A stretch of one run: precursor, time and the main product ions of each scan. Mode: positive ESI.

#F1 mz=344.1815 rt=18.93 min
69.9101 : 22.4 / 86.0553 : 9.2 / 91.0047 : 5.8 / 115.9604 : 96.2 / 156.0143 : 13.1 / 183.0970 : 33.5 / 185.1176 : 11.8 / 201.0370 : 100.0 / 229.1793 : 11.6 / 327.1024 : 16.1

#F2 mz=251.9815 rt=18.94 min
103.9536 : 36.8 / 135.9408 : 100.0 / 179.9579 : 52.9 / 192.0636 : 30.4 / 198.0108 : 95.2 / 206.0345 : 27.1 / 220.0448 : 26.9 / 223.9737 : 54.3 / 234.1865 : 25.7 / 241.7517 : 21.6

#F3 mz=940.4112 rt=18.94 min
184.0657 : 30.1 / 198.8861 : 18.0 / 258.0505 : 100.0 / 284.0422 : 24.9 / 293.2670 : 28.8 / 355.1550 : 25.2 / 368.0003 : 38.0 / 456.1643 : 33.9 / 458.0866 : 16.9 / 501.2154 : 18.7

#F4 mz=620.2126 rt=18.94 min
138.0758 : 17.8 / 139.1018 : 11.0 / 140.0728 : 12.7 / 181.9729 : 100.0 / 183.0448 : 25.9 / 199.0604 : 8.6 / 199.9928 : 20.9 / 201.0321 : 6.8 / 240.9942 : 7.2 / 259.0409 : 18.2

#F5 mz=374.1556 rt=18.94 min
83.8809 : 25.3 / 101.9711 : 27.6 / 115.9598 : 40.3 / 126.9572 : 37.0 / 140.9297 : 100.0 / 144.9995 : 37.9 / 181.0322 : 97.0 / 209.0114 : 37.5 / 231.1188 : 35.0 / 245.0325 : 24.5

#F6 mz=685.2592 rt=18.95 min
84.9006 : 44.3 / 90.9042 : 10.8 / 97.0469 : 24.8 / 102.9373 : 5.7 / 126.9964 : 40.0 / 128.0291 : 7.9 / 145.0169 : 100.0 / 146.0849 : 31.6 / 163.1967 : 14.2 / 352.9103 : 5.9

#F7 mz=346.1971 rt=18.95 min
71.8941 : 46.7 / 84.0236 : 9.7 / 86.0058 : 8.7 / 101.9926 : 11.0 / 118.0235 : 32.4 / 138.1661 : 13.0 / 156.0596 : 18.3 / 183.0151 : 94.1 / 201.0278 : 100.0 / 217.0986 : 8.3

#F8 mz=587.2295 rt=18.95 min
98.1236 : 9.0 / 125.9635 : 80.4 / 127.0350 : 9.6 / 138.0092 : 66.9 / 144.0623 : 55.5 / 167.9973 : 9.0 / 185.9401 : 100.0 / 204.0414 : 98.4 / 315.0215 : 7.2 / 366.0406 : 3.9

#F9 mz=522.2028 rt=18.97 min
60.8938 : 3.5 / 84.9529 : 52.1 / 90.8944 : 20.9 / 96.9742 : 21.0 / 98.9837 : 3.4 / 108.9930 : 4.3 / 126.9895 : 52.3 / 144.9372 : 100.0 / 162.9210 : 58.1 / 418.7816 : 3.4

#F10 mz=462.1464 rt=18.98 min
72.9624 : 10.4 / 90.9918 : 15.5 / 149.0074 : 20.6 / 166.8675 : 12.8 / 222.9529 : 7.5 / 224.9299 : 9.3 / 324.9029 : 11.2 / 341.0364 : 42.9 / 358.2435 : 17.0 / 358.8627 : 100.0

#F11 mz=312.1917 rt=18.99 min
69.9037 : 58.9 / 71.9382 : 10.3 / 116.0625 : 18.5 / 169.0982 : 14.3 / 183.0072 : 6.2 / 209.0466 : 6.5 / 213.1080 : 100.0 / 232.9201 : 5.4 / 294.0839 : 8.5 / 312.1913 : 23.0

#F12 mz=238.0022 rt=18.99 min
87.0428 : 8.8 / 89.0015 : 100.0 / 132.9464 : 39.8 / 146.0011 : 10.9 / 179.9641 : 9.3 / 192.0269 : 18.7 / 197.9633 : 12.9 / 206.0020 : 32.0 / 220.0733 : 11.7 / 223.9528 : 12.8

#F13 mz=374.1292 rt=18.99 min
69.8933 : 42.2 / 84.9517 : 65.8 / 97.0151 : 22.3 / 115.9478 : 46.1 / 126.9365 : 26.0 / 140.9165 : 100.0 / 144.9761 : 32.3 / 181.0631 : 79.3 / 209.0472 : 39.2 / 245.1241 : 27.8

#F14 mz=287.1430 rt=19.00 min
69.8833 : 60.9 / 71.0147 : 29.8 / 112.0799 : 84.6 / 113.0113 : 100.0 / 126.0020 : 13.4 / 139.9745 : 28.3 / 141.0233 : 29.2 / 143.0519 : 14.5 / 144.0812 : 20.8 / 166.9435 : 15.8

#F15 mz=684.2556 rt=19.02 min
84.9771 : 56.1 / 90.9419 : 18.4 / 96.9627 : 23.8 / 108.9984 : 6.1 / 126.0237 : 2.9 / 126.9738 : 52.5 / 144.9633 : 100.0 / 162.9111 : 51.9 / 325.0422 : 7.2

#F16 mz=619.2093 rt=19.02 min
122.9349 : 5.0 / 138.0005 : 9.7 / 139.8683 : 3.7 / 141.0723 : 12.0 / 181.9458 : 100.0 / 199.0917 : 8.7 / 200.0217 : 9.1 / 241.0027 : 8.0 / 258.9742 : 17.9 / 301.0087 : 13.5

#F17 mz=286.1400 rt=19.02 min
69.9247 : 35.0 / 100.1058 : 2.3 / 110.9185 : 2.8 / 111.9192 : 100.0 / 115.9300 : 3.3 / 126.0154 : 10.4 / 139.8977 : 25.6 / 143.0125 : 16.1 / 144.0005 : 2.2 / 157.0593 : 2.7

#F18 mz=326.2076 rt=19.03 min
69.8913 : 60.3 / 86.0209 : 18.4 / 98.0074 : 5.3 / 116.0413 : 12.9 / 125.9334 : 3.6 / 183.1019 : 16.4 / 211.0511 : 4.9 / 212.9754 : 100.0

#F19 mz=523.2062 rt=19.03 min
85.0382 : 54.8 / 90.9144 : 38.6 / 96.9179 : 21.9 / 126.9633 : 38.7 / 127.8568 : 45.8 / 145.0287 : 80.4 / 145.9913 : 74.5 / 162.9856 : 100.0 / 163.9684 : 33.4 / 401.9910 : 17.9

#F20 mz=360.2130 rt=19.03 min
69.9039 : 23.9 / 71.9361 : 21.0 / 86.0460 : 28.2 / 116.0213 : 13.2 / 132.0747 : 27.8 / 163.0453 : 18.6 / 181.0166 : 33.3 / 183.0521 : 91.8 / 201.0535 : 100.0 / 209.0014 : 16.1

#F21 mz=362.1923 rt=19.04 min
85.9217 : 12.7 / 101.0443 : 12.6 / 118.1204 : 5.7 / 142.0629 : 8.5 / 143.1277 : 6.9 / 183.1550 : 5.4 / 185.0892 : 15.5 / 187.1558 : 100.0 / 201.1292 : 5.6 / 247.0459 : 6.2

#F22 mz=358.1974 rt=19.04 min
69.9455 : 62.4 / 85.9237 : 38.6 / 116.0200 : 34.6 / 132.1129 : 18.6 / 181.0099 : 100.0 / 197.1110 : 18.6 / 209.1841 : 49.6 / 215.1057 : 36.7 / 229.0462 : 46.6 / 245.0767 : 23.7

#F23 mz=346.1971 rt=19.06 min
72.0517 : 37.5 / 83.9904 : 5.9 / 86.0495 : 10.6 / 102.0407 : 7.9 / 117.9927 : 23.8 / 155.9741 : 8.3 / 183.0062 : 100.0 / 199.0274 : 6.7 / 201.0797 : 75.2 / 217.1357 : 6.9

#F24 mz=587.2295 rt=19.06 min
84.0916 : 21.5 / 125.9162 : 39.8 / 137.9944 : 38.6 / 144.0450 : 40.0 / 149.9425 : 8.5 / 168.1393 : 24.0 / 186.0161 : 100.0 / 204.0632 : 63.7 / 355.0738 : 8.2 / 442.9378 : 8.2

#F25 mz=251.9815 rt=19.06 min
84.9339 : 21.8 / 86.9975 : 22.2 / 131.0270 : 35.0 / 136.0362 : 100.0 / 179.9974 : 36.7 / 192.1554 : 56.1 / 197.8798 : 61.3 / 220.0230 : 20.4 / 223.9704 : 32.0 / 241.7791 : 22.5

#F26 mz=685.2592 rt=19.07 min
84.9615 : 56.2 / 90.9271 : 35.8 / 114.9996 : 28.9 / 126.9363 : 72.8 / 144.9207 : 100.0 / 145.9395 : 37.5 / 162.8832 : 47.5 / 289.1959 : 19.8 / 355.1428 : 16.9 / 435.4625 : 20.3

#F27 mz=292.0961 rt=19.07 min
59.9194 : 15.9 / 92.9256 : 8.1 / 108.9959 : 19.2 / 152.0154 : 21.8 / 174.8998 : 52.1 / 180.0337 : 6.5 / 188.9386 : 100.0 / 204.9855 : 13.3 / 216.0214 : 16.7 / 248.0296 : 52.8

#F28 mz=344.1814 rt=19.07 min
69.9054 : 19.3 / 86.0118 : 11.4 / 116.0420 : 100.0 / 156.0993 : 9.8 / 183.0973 : 31.7 / 201.1004 : 98.8 / 213.1263 : 10.3 / 229.0676 : 9.2 / 298.0673 : 9.3 / 326.9863 : 27.0

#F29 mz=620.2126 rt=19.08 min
138.0322 : 10.2 / 138.9667 : 10.3 / 141.0018 : 17.0 / 181.9863 : 100.0 / 182.9716 : 37.7 / 200.8915 : 9.7 / 242.1702 : 15.5 / 259.1624 : 13.9 / 260.0182 : 14.0 / 301.0677 : 17.2

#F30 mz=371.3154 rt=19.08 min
70.9532 : 29.1 / 82.9833 : 20.5 / 101.0118 : 56.4 / 110.9537 : 57.4 / 128.9565 : 100.0 / 138.9157 : 7.4 / 142.1416 : 11.7 / 146.9805 : 46.4 / 268.9585 : 8.3 / 284.7531 : 29.2

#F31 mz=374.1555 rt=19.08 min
70.0648 : 71.2 / 84.0219 : 23.8 / 85.0287 : 31.2 / 101.9898 : 28.2 / 116.0105 : 44.5 / 140.9564 : 99.9 / 144.9686 : 31.0 / 181.1072 : 100.0 / 209.1635 : 52.7 / 245.1804 : 41.2

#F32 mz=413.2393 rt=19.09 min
69.9622 : 100.0 / 116.0217 : 32.3 / 171.0812 : 82.1 / 187.0774 : 24.7 / 199.1114 : 46.3 / 202.7604 : 25.9 / 213.1829 : 46.9 / 215.2403 : 79.4 / 300.1532 : 92.7 / 312.1717 : 88.6

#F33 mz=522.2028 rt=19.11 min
84.9867 : 42.3 / 90.9560 : 15.4 / 96.9216 : 22.8 / 126.9482 : 43.2 / 144.8302 : 100.0 / 149.1101 : 14.3 / 162.9880 : 59.5 / 310.7376 : 6.5 / 416.4922 : 6.0 / 418.8934 : 16.0

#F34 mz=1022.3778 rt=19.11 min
84.9601 : 100.0 / 90.9706 : 19.2 / 97.0362 : 22.8 / 98.9491 : 33.0 / 127.0223 : 42.2 / 144.9430 : 86.8 / 158.9442 : 13.9 / 163.0104 : 29.5 / 177.2121 : 45.0 / 305.1876 : 11.6

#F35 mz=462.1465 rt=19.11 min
72.9666 : 10.3 / 90.9252 : 13.6 / 149.0279 : 18.0 / 167.0573 : 7.6 / 225.0207 : 7.0 / 325.0073 : 11.4 / 340.9797 : 46.8 / 341.8015 : 5.1 / 343.1254 : 4.9 / 358.9162 : 100.0

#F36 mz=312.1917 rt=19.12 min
69.9586 : 43.9 / 71.8988 : 4.5 / 97.9254 : 3.6 / 116.0246 : 6.3 / 169.0572 : 12.8 / 179.0238 : 3.8 / 197.2258 : 3.4 / 203.1146 : 3.4 / 213.0952 : 100.0 / 231.0536 : 2.8

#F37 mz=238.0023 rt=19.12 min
80.9751 : 53.6 / 89.0541 : 50.1 / 122.8796 : 48.2 / 148.9145 : 79.3 / 152.0064 : 100.0 / 192.0405 : 94.3 / 206.0762 : 75.3 / 219.9765 : 58.5 / 221.0510 : 54.9 / 224.0313 : 70.2

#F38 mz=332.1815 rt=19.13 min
71.9351 : 23.4 / 99.9103 : 8.8 / 118.1079 : 3.1 / 127.0473 : 10.1 / 142.0331 : 15.7 / 149.0219 : 3.4 / 169.0313 : 10.0 / 169.9980 : 4.1 / 186.9739 : 100.0 / 215.0672 : 3.4

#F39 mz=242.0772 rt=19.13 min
68.0041 : 13.6 / 68.9493 : 8.0 / 118.0689 : 15.5 / 118.9908 : 10.3 / 135.9193 : 89.3 / 178.9566 : 100.0 / 182.0813 : 11.4 / 196.0502 : 85.7 / 207.0678 : 7.8 / 227.2495 : 7.4

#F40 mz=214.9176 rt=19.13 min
81.0051 : 5.7 / 95.1257 : 15.3 / 97.0448 : 28.4 / 99.0013 : 7.9 / 105.0169 : 5.5 / 108.9562 : 8.9 / 121.1277 : 14.9 / 122.9400 : 100.0 / 137.0236 : 11.9 / 140.8954 : 6.6

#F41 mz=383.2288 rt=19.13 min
70.0160 : 78.3 / 85.9362 : 22.1 / 126.9529 : 17.4 / 140.9167 : 13.0 / 155.0949 : 17.3 / 173.0233 : 73.0 / 183.1878 : 42.0 / 211.1325 : 16.4 / 213.0334 : 10.7 / 270.1258 : 100.0

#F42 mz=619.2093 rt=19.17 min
96.9653 : 4.0 / 138.0070 : 15.8 / 139.9009 : 5.8 / 140.8881 : 16.9 / 181.9683 : 100.0 / 198.9772 : 6.0 / 199.9472 : 16.0 / 240.9988 : 8.6 / 259.0204 : 20.2 / 301.0402 : 11.9

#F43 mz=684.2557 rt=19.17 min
84.9602 : 89.9 / 91.0366 : 11.2 / 96.9616 : 19.5 / 108.9474 : 31.8 / 126.9686 : 59.3 / 144.9017 : 100.0 / 162.8737 : 76.5 / 180.9199 : 31.8 / 358.8126 : 5.0 / 382.3976 : 5.5

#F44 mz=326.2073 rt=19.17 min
69.8953 : 42.6 / 85.9359 : 12.2 / 98.0628 : 3.8 / 116.0081 : 17.4 / 183.0544 : 18.0 / 207.2276 : 2.2 / 211.1691 : 4.2 / 213.1682 : 100.0 / 326.2085 : 2.2

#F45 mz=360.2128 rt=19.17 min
71.9141 : 23.4 / 86.0274 : 35.9 / 132.0563 : 38.4 / 163.0242 : 26.4 / 181.0617 : 93.9 / 183.0415 : 87.9 / 198.9478 : 18.8 / 201.0173 : 100.0 / 208.9631 : 36.7 / 231.0651 : 35.0

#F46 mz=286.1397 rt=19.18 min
70.0746 : 28.6 / 100.0195 : 16.0 / 111.9837 : 45.4 / 116.0193 : 26.3 / 126.0138 : 43.0 / 139.9798 : 13.5 / 143.0142 : 100.0 / 143.9437 : 20.5 / 167.0171 : 9.2 / 225.8853 : 7.6

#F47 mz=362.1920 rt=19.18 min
69.9031 : 11.8 / 72.0535 : 8.1 / 86.0448 : 9.8 / 101.0382 : 10.6 / 118.0311 : 6.8 / 180.9394 : 7.4 / 187.0622 : 100.0 / 199.0735 : 7.2 / 244.9415 : 6.2 / 261.0106 : 6.2

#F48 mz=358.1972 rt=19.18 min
70.0108 : 75.3 / 86.0032 : 39.9 / 116.0723 : 43.9 / 132.0962 : 33.4 / 181.0054 : 100.0 / 197.0103 : 26.4 / 209.0741 : 25.9 / 215.1405 : 45.1 / 229.0716 : 40.7 / 245.0990 : 51.1

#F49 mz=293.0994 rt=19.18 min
60.0070 : 16.1 / 110.0536 : 10.9 / 153.1241 : 20.0 / 174.9627 : 32.0 / 175.9998 : 39.7 / 188.9576 : 58.3 / 189.9427 : 100.0 / 206.0408 : 9.1 / 217.0290 : 15.6 / 249.0361 : 75.2

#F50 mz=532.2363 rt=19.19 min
129.0717 : 20.8 / 146.0378 : 20.3 / 147.1657 : 55.4 / 240.0123 : 62.1 / 241.0126 : 59.6 / 257.1284 : 100.0 / 258.0126 : 71.3 / 274.9776 : 18.5 / 352.0067 : 25.4 / 368.1231 : 19.3

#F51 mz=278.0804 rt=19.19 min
94.9404 : 98.4 / 96.9792 : 3.4 / 111.0550 : 8.9 / 118.1521 : 3.3 / 120.9807 : 4.7 / 139.0084 : 15.2 / 153.9984 : 61.5 / 164.9678 : 5.5 / 198.1013 : 100.0 / 245.9685 : 2.9

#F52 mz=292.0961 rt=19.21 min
60.0161 : 16.4 / 93.0735 : 7.8 / 109.0865 : 11.4 / 152.1412 : 18.0 / 175.0424 : 52.2 / 180.0186 : 7.1 / 188.9750 : 100.0 / 205.0734 : 10.2 / 216.0369 : 11.9 / 248.0393 : 54.2

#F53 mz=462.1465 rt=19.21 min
72.8878 : 7.6 / 90.9729 : 12.9 / 148.8746 : 20.8 / 166.8841 : 8.8 / 223.0126 : 3.5 / 225.0296 : 15.3 / 284.7648 : 3.7 / 324.9222 : 9.0 / 340.9109 : 47.9 / 358.9380 : 100.0

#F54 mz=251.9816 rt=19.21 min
104.0631 : 41.4 / 132.0957 : 10.6 / 135.9041 : 100.0 / 146.8836 : 10.5 / 179.9812 : 31.8 / 197.9028 : 34.2 / 206.1012 : 11.0 / 215.8135 : 15.8 / 223.9299 : 41.4 / 234.0763 : 24.1

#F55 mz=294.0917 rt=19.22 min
59.9486 : 17.6 / 109.0334 : 14.1 / 152.0177 : 21.5 / 175.8819 : 10.0 / 176.8984 : 65.2 / 190.0308 : 17.6 / 190.9291 : 100.0 / 207.0164 : 10.0 / 218.0569 : 11.6 / 250.1552 : 53.0

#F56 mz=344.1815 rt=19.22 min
86.0288 : 16.0 / 116.0103 : 78.3 / 138.0775 : 6.4 / 156.0446 : 12.8 / 183.0147 : 34.9 / 201.0731 : 100.0 / 213.1102 : 8.0 / 229.1286 : 7.7 / 231.0915 : 8.5 / 327.0844 : 15.4

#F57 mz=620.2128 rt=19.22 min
139.9780 : 17.8 / 140.8871 : 13.5 / 180.9936 : 15.8 / 181.9576 : 100.0 / 182.9938 : 62.8 / 199.0934 : 15.5 / 200.1366 : 13.5 / 242.0079 : 18.9 / 258.9865 : 18.0 / 301.1971 : 13.4

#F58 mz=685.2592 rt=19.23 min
84.8888 : 84.4 / 86.0836 : 9.4 / 108.0077 : 9.7 / 108.9001 : 29.5 / 126.9463 : 36.0 / 144.9465 : 94.4 / 145.9948 : 43.1 / 162.9323 : 100.0 / 180.9206 : 63.8 / 341.1346 : 9.7

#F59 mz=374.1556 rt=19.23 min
69.9363 : 48.7 / 84.9232 : 30.2 / 101.9933 : 32.4 / 115.9660 : 35.0 / 127.0133 : 21.5 / 144.9490 : 23.6 / 148.0367 : 24.9 / 181.0144 : 100.0 / 208.9814 : 52.8 / 278.8264 : 24.4

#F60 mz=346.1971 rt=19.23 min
72.0490 : 58.1 / 85.9902 : 55.7 / 116.0585 : 25.2 / 117.9684 : 21.3 / 155.9816 : 26.0 / 183.0863 : 82.9 / 187.1838 : 21.4 / 199.1565 : 39.9 / 201.0520 : 100.0 / 267.9803 : 26.0

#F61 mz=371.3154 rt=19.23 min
69.9604 : 18.5 / 101.1118 : 78.5 / 110.9812 : 65.2 / 111.9061 : 11.9 / 129.0314 : 100.0 / 147.0201 : 27.5 / 215.0067 : 50.5 / 268.2047 : 19.7 / 283.7274 : 13.6 / 285.1057 : 23.7

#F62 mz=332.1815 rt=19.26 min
72.0195 : 28.4 / 85.9191 : 8.3 / 100.0256 : 27.2 / 127.0476 : 19.0 / 142.1260 : 24.8 / 149.1483 : 9.6 / 168.9214 : 7.5 / 170.0244 : 5.9 / 173.1294 : 14.0 / 187.0359 : 100.0

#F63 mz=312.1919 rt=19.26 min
69.9544 : 42.2 / 72.0465 : 11.8 / 98.0579 : 6.0 / 99.9126 : 3.6 / 115.9751 : 22.6 / 169.1143 : 19.0 / 191.0715 : 4.6 / 197.1071 : 9.2 / 209.0842 : 5.6 / 213.0984 : 100.0

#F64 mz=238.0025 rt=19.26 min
72.9851 : 48.3 / 136.9941 : 47.6 / 153.0063 : 34.6 / 162.9760 : 37.4 / 178.0904 : 38.0 / 180.1889 : 43.9 / 192.0345 : 55.6 / 205.9733 : 93.1 / 220.0480 : 100.0 / 224.0740 : 58.8

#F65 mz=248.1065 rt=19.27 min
59.9387 : 15.9 / 92.9467 : 13.3 / 152.0251 : 12.7 / 152.9657 : 9.1 / 156.8584 : 8.7 / 174.9363 : 49.4 / 179.8481 : 8.1 / 188.9208 : 100.0 / 195.0486 : 9.0 / 216.0030 : 33.3

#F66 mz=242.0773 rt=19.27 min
93.1028 : 29.4 / 117.9070 : 16.7 / 118.9367 : 12.3 / 120.9933 : 9.6 / 135.8939 : 81.9 / 147.0636 : 9.6 / 153.0859 : 8.5 / 154.0859 : 9.1 / 178.9909 : 100.0 / 196.0467 : 78.2

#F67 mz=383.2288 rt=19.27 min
69.9407 : 62.7 / 85.9218 : 18.5 / 97.9582 : 7.4 / 127.0403 : 18.0 / 154.9493 : 14.4 / 167.0603 : 8.5 / 173.1022 : 56.5 / 183.1059 : 38.7 / 211.1416 : 12.3 / 270.0175 : 100.0

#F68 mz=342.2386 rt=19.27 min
85.9126 : 13.7 / 99.9789 : 11.7 / 113.0123 : 3.6 / 130.0571 : 2.9 / 155.9883 : 6.2 / 162.1376 : 3.9 / 210.9905 : 5.8 / 229.0626 : 100.0 / 239.1557 : 7.5 / 325.2299 : 3.5

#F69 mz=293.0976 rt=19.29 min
59.9107 : 19.0 / 109.0176 : 10.9 / 153.0322 : 24.4 / 174.9823 : 38.9 / 175.9191 : 44.4 / 188.9997 : 65.5 / 189.9355 : 100.0 / 205.9198 : 11.3 / 217.0311 : 19.3 / 249.0263 : 87.1

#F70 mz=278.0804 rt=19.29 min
59.8942 : 32.8 / 94.9155 : 100.0 / 110.9630 : 8.2 / 121.0564 : 2.4 / 139.0114 : 17.5 / 154.0264 : 69.1 / 165.0053 : 6.9 / 179.9689 : 3.0 / 190.9445 : 3.0 / 197.9916 : 93.5

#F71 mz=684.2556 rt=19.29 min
81.1055 : 7.2 / 90.9575 : 5.8 / 96.9217 : 5.5 / 108.9063 : 26.5 / 126.9958 : 41.5 / 144.9162 : 100.0 / 162.8672 : 51.4 / 180.9711 : 43.1 / 194.9523 : 2.4 / 325.0830 : 2.9

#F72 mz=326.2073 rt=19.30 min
69.9866 : 42.5 / 86.0204 : 12.6 / 97.9838 : 4.4 / 115.9391 : 9.2 / 126.0728 : 2.7 / 183.0871 : 11.2 / 211.1161 : 4.0 / 212.9881 : 100.0

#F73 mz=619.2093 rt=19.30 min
59.9615 : 4.1 / 138.1304 : 8.9 / 140.9383 : 10.0 / 181.0755 : 5.9 / 181.9746 : 100.0 / 198.8602 : 7.9 / 200.1633 : 12.2 / 258.9757 : 16.7 / 292.1851 : 6.5 / 300.9979 : 8.5

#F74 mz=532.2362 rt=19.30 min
83.9761 : 23.7 / 101.0948 : 41.1 / 146.8875 : 50.7 / 223.0232 : 31.2 / 239.1728 : 31.7 / 239.9517 : 41.9 / 241.0566 : 76.6 / 257.1317 : 100.0 / 258.0403 : 48.5 / 385.1547 : 41.0

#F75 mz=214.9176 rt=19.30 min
66.9746 : 4.5 / 69.0528 : 4.9 / 95.0627 : 12.4 / 96.9602 : 24.4 / 99.0147 : 6.5 / 105.0278 : 4.8 / 108.9741 : 3.7 / 120.9315 : 7.5 / 122.9888 : 100.0 / 136.9142 : 7.5

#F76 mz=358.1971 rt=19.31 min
69.9006 : 59.0 / 116.0936 : 100.0 / 131.9627 : 60.4 / 181.0656 : 60.6 / 197.0495 : 36.6 / 209.1150 : 70.9 / 215.1436 : 72.0 / 225.9969 : 16.1 / 229.1201 : 37.3 / 245.0446 : 94.5

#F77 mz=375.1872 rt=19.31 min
85.9666 : 52.5 / 101.9423 : 43.3 / 128.8294 : 48.5 / 196.1156 : 88.8 / 197.0084 : 100.0 / 199.1874 : 51.0 / 209.0519 : 67.2 / 214.1654 : 74.3 / 216.1099 : 71.3 / 242.1123 : 41.2

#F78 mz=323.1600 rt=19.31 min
59.9428 : 19.5 / 82.9736 : 2.2 / 84.0181 : 4.8 / 128.0187 : 100.0 / 142.9969 : 16.1 / 170.0161 : 12.1 / 226.1028 : 2.7 / 247.0516 : 7.9 / 273.0671 : 2.2

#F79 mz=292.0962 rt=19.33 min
60.0776 : 17.3 / 93.1255 : 9.0 / 109.1465 : 11.3 / 152.1117 : 16.9 / 175.0105 : 48.6 / 180.1049 : 7.2 / 189.0623 : 100.0 / 205.0123 : 11.8 / 216.0242 : 12.6 / 248.0619 : 53.6

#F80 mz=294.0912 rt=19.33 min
59.8919 : 20.1 / 109.0501 : 14.6 / 152.1192 : 20.2 / 176.9531 : 51.9 / 188.9632 : 7.8 / 190.1223 : 10.2 / 190.9634 : 100.0 / 207.0748 : 10.3 / 218.0583 : 13.4 / 249.9809 : 59.0

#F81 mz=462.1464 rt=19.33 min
73.0212 : 8.1 / 84.8864 : 3.4 / 90.9495 : 15.5 / 148.9689 : 18.0 / 166.9714 : 9.7 / 225.0416 : 6.7 / 325.0874 : 7.5 / 340.9267 : 44.0 / 342.6945 : 4.6 / 358.9193 : 100.0

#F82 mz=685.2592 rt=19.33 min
84.9317 : 57.9 / 91.0426 : 7.4 / 96.9405 : 16.1 / 108.9452 : 26.9 / 127.0643 : 47.7 / 128.1715 : 10.7 / 144.9667 : 100.0 / 145.9710 : 13.8 / 162.9213 : 38.3 / 180.8879 : 23.5

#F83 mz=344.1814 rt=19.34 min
69.8945 : 33.2 / 86.0450 : 18.9 / 116.0076 : 80.2 / 156.0294 : 13.6 / 183.0588 : 21.3 / 184.0241 : 8.4 / 201.0368 : 100.0 / 213.0921 : 12.0 / 231.1249 : 23.7 / 327.0378 : 11.5

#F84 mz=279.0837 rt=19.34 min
59.8915 : 31.2 / 94.9129 : 57.1 / 95.9839 : 57.6 / 148.9145 : 62.2 / 154.1227 : 22.1 / 155.0489 : 59.0 / 186.8957 : 21.1 / 199.0959 : 100.0 / 204.8985 : 25.0 / 232.9048 : 23.4

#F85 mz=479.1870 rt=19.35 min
98.0571 : 2.6 / 126.0230 : 22.4 / 138.0401 : 100.0 / 144.0464 : 16.7 / 167.9867 : 46.8 / 186.0199 : 43.0 / 204.1267 : 32.9 / 292.0867 : 2.3 / 316.6559 : 2.9

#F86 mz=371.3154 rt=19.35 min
69.9598 : 25.0 / 100.9872 : 65.9 / 111.0167 : 70.1 / 128.9830 : 100.0 / 142.9932 : 16.6 / 147.0104 : 83.0 / 171.1019 : 11.1 / 215.0724 : 18.8 / 274.1265 : 11.5 / 284.9451 : 20.9

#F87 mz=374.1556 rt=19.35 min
84.8977 : 34.4 / 101.9066 : 17.0 / 115.9255 : 26.0 / 140.9491 : 21.4 / 144.9047 : 35.9 / 147.9563 : 18.1 / 181.1070 : 100.0 / 209.0663 : 53.0 / 241.1031 : 15.5 / 245.1343 : 32.4

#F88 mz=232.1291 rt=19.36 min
69.9469 : 34.7 / 71.0372 : 16.0 / 84.9646 : 14.9 / 123.1209 : 13.2 / 127.0845 : 16.7 / 136.9819 : 22.1 / 172.0818 : 12.4 / 173.9504 : 100.0 / 186.0326 : 37.2 / 214.0527 : 19.6

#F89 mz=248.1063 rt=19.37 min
92.9902 : 12.1 / 108.9772 : 14.1 / 111.0055 : 5.0 / 127.0667 : 4.7 / 151.9809 : 11.6 / 168.0097 : 7.1 / 174.9673 : 51.8 / 179.8919 : 13.2 / 189.0680 : 100.0 / 215.9203 : 13.6

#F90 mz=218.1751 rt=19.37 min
78.0273 : 2.9 / 118.0406 : 11.8 / 123.1233 : 3.4 / 142.0308 : 100.0

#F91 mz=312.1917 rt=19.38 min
69.9651 : 55.1 / 71.9544 : 7.5 / 98.0708 : 6.1 / 116.0830 : 19.0 / 149.9963 : 4.6 / 169.0804 : 14.4 / 213.0038 : 100.0 / 221.9750 : 5.0 / 249.0475 : 4.6 / 280.1105 : 9.4

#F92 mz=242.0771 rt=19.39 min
92.9669 : 13.6 / 117.8549 : 15.6 / 118.9999 : 13.3 / 121.0342 : 8.9 / 136.0075 : 66.7 / 154.0096 : 11.7 / 178.9628 : 100.0 / 181.9278 : 8.6 / 196.0768 : 57.5 / 207.1152 : 8.8

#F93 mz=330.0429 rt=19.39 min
87.9634 : 20.9 / 90.9711 : 97.8 / 95.0144 : 19.3 / 98.9682 : 31.1 / 116.0537 : 48.6 / 148.9705 : 43.9 / 187.0831 : 80.4 / 222.9920 : 58.1 / 224.9861 : 100.0 / 229.2355 : 16.6

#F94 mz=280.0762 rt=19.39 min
94.9517 : 91.4 / 96.1116 : 7.3 / 96.9896 : 6.3 / 138.9866 : 21.9 / 148.9718 : 8.1 / 149.9839 : 8.4 / 154.1444 : 61.0 / 156.1281 : 7.5 / 198.0816 : 100.0 / 200.0213 : 13.9

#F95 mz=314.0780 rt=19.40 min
88.0316 : 10.3 / 91.0390 : 95.8 / 91.9515 : 42.5 / 116.0748 : 17.6 / 149.0316 : 40.1 / 149.9405 : 42.2 / 213.0989 : 12.3 / 226.9924 : 88.3 / 239.9314 : 100.0 / 255.0011 : 18.8

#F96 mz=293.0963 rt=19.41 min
59.9692 : 19.7 / 109.0919 : 11.1 / 153.0777 : 24.6 / 174.9929 : 38.1 / 175.9584 : 45.7 / 189.0189 : 61.0 / 190.0036 : 100.0 / 206.0052 : 10.6 / 217.0463 : 16.9 / 249.1314 : 81.3

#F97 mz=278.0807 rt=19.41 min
60.0499 : 34.9 / 95.0100 : 94.4 / 111.0610 : 8.8 / 120.9718 : 2.9 / 139.0168 : 17.4 / 154.0801 : 65.6 / 164.9927 : 5.5 / 190.9303 : 2.6 / 198.0374 : 100.0 / 234.0039 : 2.7

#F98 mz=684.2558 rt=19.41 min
81.0320 : 4.0 / 84.9845 : 63.8 / 90.8785 : 6.3 / 96.9629 : 9.8 / 108.9564 : 20.0 / 126.9752 : 52.7 / 144.8419 : 100.0 / 162.9471 : 33.3 / 180.9055 : 33.4 / 359.0583 : 4.8

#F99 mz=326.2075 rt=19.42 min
69.8893 : 39.3 / 85.9535 : 13.1 / 97.9741 : 6.1 / 116.0138 : 14.0 / 183.0639 : 11.8 / 211.1566 : 4.1 / 213.0497 : 100.0 / 326.2103 : 3.3

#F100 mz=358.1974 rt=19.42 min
69.9954 : 82.5 / 86.0726 : 34.8 / 116.0920 : 100.0 / 131.8603 : 48.6 / 181.0131 : 36.6 / 197.1798 : 30.5 / 208.9734 : 50.0 / 215.1012 : 87.5 / 245.1301 : 85.5 / 282.1062 : 18.0

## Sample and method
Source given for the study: grassland soil
Acquired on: Orbitrap Fusion
Preparation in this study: Soil extracted with water; analysed by LC-MS on an Orbitrap Fusion.
Study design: Water extract of grassland soil from a prairie biological station was analysed by LC-MS as a tutorial dataset.
Extract: water
Method: Orbitrap Fusion
Setting: prairie grassland
Material: soil
Study: Konza Prairie soil LCMS analysis
MassIVE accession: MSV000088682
